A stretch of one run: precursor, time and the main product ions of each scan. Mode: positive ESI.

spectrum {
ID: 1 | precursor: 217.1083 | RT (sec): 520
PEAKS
174.0846 79
176.0899 100
215.0890 64
}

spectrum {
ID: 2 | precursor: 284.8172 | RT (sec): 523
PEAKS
82.9466 32
106.0334 8
222.8620 28
240.9209 100
242.8504 22
249.2596 29
261.8907 19
269.8693 5
279.8988 10
}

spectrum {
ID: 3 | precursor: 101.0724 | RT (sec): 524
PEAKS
101.0720 100
}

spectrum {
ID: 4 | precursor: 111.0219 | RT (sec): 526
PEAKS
97.9453 100
}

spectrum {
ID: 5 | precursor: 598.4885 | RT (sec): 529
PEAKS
264.1894 14
280.9134 12
297.0702 10
311.2978 12
320.2664 12
329.0978 12
334.2835 13
350.2631 11
428.9962 10
517.3120 12
565.7339 13
567.8464 17
595.4829 10
598.4841 100
}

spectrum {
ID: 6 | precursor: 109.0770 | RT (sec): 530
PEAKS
109.0791 100
}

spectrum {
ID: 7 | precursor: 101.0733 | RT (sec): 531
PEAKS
101.0045 20
101.0724 100
101.1837 8
101.2112 7
101.4821 2
}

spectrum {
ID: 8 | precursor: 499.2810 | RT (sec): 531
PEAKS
148.0569 76
162.9094 86
226.9389 69
227.9547 55
240.1628 64
284.8063 79
300.8249 52
302.8263 100
322.8736 49
391.8497 63
431.0132 61
466.3980 55
497.2786 48
497.4328 69
}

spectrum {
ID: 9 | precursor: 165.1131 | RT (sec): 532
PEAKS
124.0745 25
146.0011 24
165.1106 100
}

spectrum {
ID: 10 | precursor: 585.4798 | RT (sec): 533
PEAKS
175.0354 75
187.1183 100
282.2696 63
330.0542 89
333.2227 65
418.2364 73
460.8019 73
498.7920 55
509.3957 58
520.6985 64
520.7451 79
582.4959 65
583.4497 69
583.5757 61
}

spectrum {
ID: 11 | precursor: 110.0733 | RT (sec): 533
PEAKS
109.0765 40
110.0712 100
}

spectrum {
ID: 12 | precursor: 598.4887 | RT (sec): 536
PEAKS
98.1008 16
113.0823 19
160.1064 23
175.1481 16
186.1367 16
210.1860 16
302.2640 14
312.2928 27
334.2677 20
351.2662 16
390.0437 20
596.4498 14
596.5613 18
598.4802 100
}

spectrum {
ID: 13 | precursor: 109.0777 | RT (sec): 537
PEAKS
108.5201 17
109.0761 100
109.3755 8
}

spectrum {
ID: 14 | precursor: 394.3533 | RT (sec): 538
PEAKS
90.9758 3
158.9676 6
190.9029 4
223.0620 3
231.7476 1
250.1733 4
313.2027 3
322.2561 8
355.2859 3
356.2607 4
394.3491 100
}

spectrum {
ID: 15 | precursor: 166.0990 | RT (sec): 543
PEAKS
124.0891 17
166.1015 100
}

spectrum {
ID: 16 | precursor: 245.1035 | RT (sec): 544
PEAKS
107.9668 31
124.0868 42
148.0854 45
203.1559 6
245.1029 100
}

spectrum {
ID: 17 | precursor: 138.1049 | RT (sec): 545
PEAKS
137.1055 18
138.1037 100
}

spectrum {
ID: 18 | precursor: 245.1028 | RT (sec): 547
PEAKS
124.0874 33
158.9863 23
188.1163 18
245.1025 100
}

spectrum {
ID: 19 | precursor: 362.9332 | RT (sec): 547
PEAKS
158.9705 55
164.0775 35
195.0815 30
226.9545 100
300.8859 33
361.1811 35
}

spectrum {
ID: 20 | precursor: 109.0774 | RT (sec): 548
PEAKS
109.0780 100
}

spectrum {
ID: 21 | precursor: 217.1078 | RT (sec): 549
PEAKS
80.9445 11
201.1249 9
208.7932 3
217.1060 100
}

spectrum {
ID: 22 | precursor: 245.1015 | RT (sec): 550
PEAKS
107.9696 27
124.0888 18
187.1218 22
189.1436 19
203.1492 3
241.7802 5
245.1008 100
}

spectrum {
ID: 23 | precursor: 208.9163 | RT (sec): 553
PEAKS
171.0163 9
190.8266 9
190.8999 100
}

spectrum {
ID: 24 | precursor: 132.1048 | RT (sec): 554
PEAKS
86.0978 100
86.1191 49
101.0114 22
102.0911 18
109.0199 12
}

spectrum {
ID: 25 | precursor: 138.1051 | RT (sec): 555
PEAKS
105.7905 4
138.1036 100
}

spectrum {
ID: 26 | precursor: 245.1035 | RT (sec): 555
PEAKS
107.9699 8
124.0872 15
200.1036 11
243.1212 3
245.1005 100
}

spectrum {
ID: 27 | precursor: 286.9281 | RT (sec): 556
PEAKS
158.9680 25
182.8958 18
200.9252 21
201.9265 20
222.9140 30
230.1190 5
240.9193 100
241.9233 36
264.0021 19
269.0986 16
284.9785 15
285.1368 14
285.3285 14
}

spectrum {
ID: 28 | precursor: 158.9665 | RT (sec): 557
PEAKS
90.9795 100
158.9650 43
}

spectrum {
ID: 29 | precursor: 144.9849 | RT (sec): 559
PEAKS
102.0644 3
103.9523 6
121.9650 100
123.9652 12
144.9868 66
}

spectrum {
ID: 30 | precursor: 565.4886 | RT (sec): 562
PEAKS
155.8983 24
282.2704 60
313.2649 56
352.7930 80
395.2813 56
458.8608 65
460.8055 100
486.2956 100
497.0301 46
518.9781 27
519.8163 53
556.5323 53
}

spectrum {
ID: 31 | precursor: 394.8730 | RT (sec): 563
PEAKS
82.9458 26
90.9785 27
158.9646 55
226.9517 71
246.8892 21
298.8782 20
391.2841 26
393.0206 6
393.1582 7
393.2041 100
}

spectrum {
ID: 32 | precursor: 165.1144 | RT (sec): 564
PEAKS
123.0888 17
124.0858 81
165.1114 100
}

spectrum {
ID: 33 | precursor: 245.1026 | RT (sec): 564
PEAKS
124.0876 100
}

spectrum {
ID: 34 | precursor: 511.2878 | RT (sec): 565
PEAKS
135.0011 5
142.9387 100
144.9311 4
160.9538 11
255.2395 6
287.1711 6
344.8120 5
369.3472 4
374.9562 4
466.8187 5
469.3699 5
495.3893 7
509.4061 9
511.2849 17
}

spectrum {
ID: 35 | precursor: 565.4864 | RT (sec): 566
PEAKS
216.9210 20
282.2835 17
311.3166 25
313.2777 19
384.8157 17
401.8435 19
476.8204 9
501.0969 22
504.8421 13
517.7974 14
519.9882 21
549.5143 15
563.3292 13
565.4783 100
}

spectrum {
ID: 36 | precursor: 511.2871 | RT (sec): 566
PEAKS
142.9385 100
160.9480 22
206.9027 5
229.2279 5
239.2358 5
271.2766 4
330.8484 5
398.8403 4
468.9827 4
469.3703 14
471.3882 4
509.3091 8
509.3762 6
509.4082 4
}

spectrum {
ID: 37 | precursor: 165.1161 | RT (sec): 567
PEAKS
98.0718 41
116.0433 50
124.0885 100
124.1140 44
}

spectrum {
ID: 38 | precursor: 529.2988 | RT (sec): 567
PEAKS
85.0737 14
142.9397 100
226.9462 31
400.8314 8
457.9290 12
498.7603 8
507.2454 6
507.4516 5
511.2513 7
512.2834 31
527.2507 7
527.2977 10
527.4141 9
529.2908 10
}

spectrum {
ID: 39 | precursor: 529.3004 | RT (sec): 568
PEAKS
142.9404 100
142.9673 12
156.9543 9
160.9496 18
161.1705 5
359.8770 7
478.3196 3
511.2880 45
512.2966 11
524.1425 8
527.2247 4
}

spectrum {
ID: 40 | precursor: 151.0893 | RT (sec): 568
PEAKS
82.9472 100
110.0736 93
}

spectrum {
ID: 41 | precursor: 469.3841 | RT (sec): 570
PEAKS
80.9486 15
137.1299 10
211.2392 10
216.9246 14
287.1638 4
288.1777 10
305.2832 13
345.8152 8
453.4536 12
469.3805 100
}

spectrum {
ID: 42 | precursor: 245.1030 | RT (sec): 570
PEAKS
107.9684 100
163.1269 87
188.1228 94
206.1394 73
}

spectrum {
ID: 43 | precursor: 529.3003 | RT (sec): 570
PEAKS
80.0495 20
142.9379 100
158.9103 21
160.9522 21
174.0611 6
177.1108 19
190.8982 23
226.9512 32
326.9408 15
481.0156 18
494.5316 6
511.2788 76
512.2764 13
527.4074 22
}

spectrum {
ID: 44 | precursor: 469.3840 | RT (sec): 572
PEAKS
146.0964 51
215.0960 50
240.9155 28
287.1755 100
336.0575 33
336.8654 60
380.8279 38
392.8290 39
400.9650 82
411.4041 63
422.7979 38
440.8087 45
449.0009 60
461.8104 36
}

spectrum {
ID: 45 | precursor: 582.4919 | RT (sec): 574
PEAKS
95.0866 14
107.1122 14
142.9361 9
164.9193 16
182.9339 9
243.1378 15
244.9237 13
262.2513 11
300.8840 11
304.2574 9
334.2693 13
334.2959 11
335.2725 9
582.4904 100
}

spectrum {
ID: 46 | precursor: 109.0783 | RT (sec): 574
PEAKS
107.8105 11
109.0765 100
}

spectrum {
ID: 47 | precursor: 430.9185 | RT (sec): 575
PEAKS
90.9772 35
99.1198 23
170.0288 38
226.9494 100
300.8805 23
301.0171 32
316.6974 6
322.8775 18
383.1696 19
428.4531 20
429.2504 43
429.2919 19
429.3665 31
}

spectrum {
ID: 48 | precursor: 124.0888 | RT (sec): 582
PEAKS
82.0665 1
124.0884 100
}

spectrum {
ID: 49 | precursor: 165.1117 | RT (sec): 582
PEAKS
138.0733 100
148.0908 84
148.1286 66
}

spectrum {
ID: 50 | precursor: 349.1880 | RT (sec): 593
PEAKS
329.2365 7
345.4176 4
349.1838 100
}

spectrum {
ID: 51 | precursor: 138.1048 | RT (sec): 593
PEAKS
112.0666 3
138.1036 100
}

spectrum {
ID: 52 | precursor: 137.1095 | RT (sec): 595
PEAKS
123.0569 100
137.1076 86
}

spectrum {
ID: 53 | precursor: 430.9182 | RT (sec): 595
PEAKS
226.9505 100
226.9859 28
227.9574 36
278.9026 16
294.9402 27
296.0779 15
296.8712 21
300.8879 42
316.9431 28
322.8571 21
340.8807 18
360.9864 14
362.9278 28
429.3118 26
}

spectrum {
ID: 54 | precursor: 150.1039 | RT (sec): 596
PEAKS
109.0867 38
110.0790 23
111.0913 29
150.1067 100
}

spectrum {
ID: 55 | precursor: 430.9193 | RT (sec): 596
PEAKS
158.9628 40
176.9707 14
226.9475 100
294.9445 12
300.8879 28
312.0791 13
322.8610 7
338.8461 13
362.9482 14
363.2274 9
367.0888 23
368.8817 11
429.2554 8
429.2884 10
}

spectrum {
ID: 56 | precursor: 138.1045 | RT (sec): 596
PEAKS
97.0634 11
97.0817 10
107.1040 1
121.0762 3
138.1059 100
}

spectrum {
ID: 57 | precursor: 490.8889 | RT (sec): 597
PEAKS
216.9189 25
222.9066 90
226.9442 23
240.9199 100
241.9207 23
308.8964 30
309.9083 28
376.9037 37
378.8915 28
398.8717 26
416.8982 24
418.8485 24
423.2307 24
444.8680 41
}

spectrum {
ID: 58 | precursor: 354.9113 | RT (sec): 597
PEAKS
218.9443 45
222.9073 100
240.9270 24
241.9171 41
268.1896 14
276.1055 12
308.9037 61
309.1986 4
309.8991 12
310.9024 21
338.8644 42
}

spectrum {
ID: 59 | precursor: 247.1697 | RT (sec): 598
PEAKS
84.9591 10
124.0882 100
125.0903 28
151.9218 17
164.0811 16
187.0965 10
189.1131 8
212.9183 10
219.1498 10
221.9437 11
223.8994 11
225.9294 15
236.9442 11
244.9401 10
}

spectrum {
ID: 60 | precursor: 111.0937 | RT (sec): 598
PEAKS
79.0206 65
88.0221 76
89.0017 22
91.0275 33
92.9597 19
95.9628 19
97.0124 56
97.0308 100
98.0054 18
99.0100 24
100.0142 67
100.0322 72
106.0145 20
111.0906 56
}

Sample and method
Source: Homo sapiens
Mass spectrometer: maXis
Sample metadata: clinical group: healthy; material: facial skin swab; extract: ethanol-water 1:1; method: C18 reverse phase, ESI positive, maXis
Project: Shiseido skin samples
